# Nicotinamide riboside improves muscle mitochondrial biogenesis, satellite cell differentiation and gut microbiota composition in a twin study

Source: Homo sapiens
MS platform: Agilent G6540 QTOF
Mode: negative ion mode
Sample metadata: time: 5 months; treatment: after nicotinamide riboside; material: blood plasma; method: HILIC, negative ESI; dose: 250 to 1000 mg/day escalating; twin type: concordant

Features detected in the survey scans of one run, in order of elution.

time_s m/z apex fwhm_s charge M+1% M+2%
741 791.004 1.1e3 14 - - -
741 280.990 1.1e3 7 - - -
741 328.999 9.2e2 4 - - -
741 824.999 8.0e2 5 - - -
741 683.004 1.1e3 13 - - -
741 341.001 1.1e3 6 - - -
741 739.004 1.1e3 23 - - -
741 625.001 9.7e2 3 - - -
741 732.998 8.5e2 7 - - -
742 364.995 1.2e3 5 - - -
742 545.002 1.1e3 5 - - -
742 978.997 8.8e2 7 - - -
742 895.003 8.4e2 7 - - -
742 442.990 1.0e3 5 - - -
742 743.009 9.2e2 9 - - -
742 558.993 8.9e2 3 - - -
742 292.992 8.9e2 7 - - -
743 602.995 1.2e3 11 - - -
743 634.998 1.2e3 26 - - -
743 322.992 1.2e3 7 - - -
743 567.004 1.1e3 4 - - -
744 697.005 1.1e3 6 - - -
744 373.001 1.1e3 4 - - -
744 236.979 1.2e3 12 - - -
744 378.994 9.5e2 5 - - -
744 208.985 9.3e2 13 - - -
744 953.016 8.6e2 7 - - -
744 909.000 8.5e2 5 - - -
744 246.983 8.3e2 7 - - -
744 789.005 8.1e2 4 - - -
745 306.992 1.2e3 7 - - -
745 745.004 1.1e3 12 - - -
745 288.994 9.4e2 2 - - -
745 753.000 9.3e2 8 - - -
745 814.998 9.3e2 7 - - -
746 741.008 9.7e2 10 - - -
746 364.991 1.1e3 5 - - -
746 955.006 8.6e2 15 - - -
747 759.004 1.0e3 34 - - -
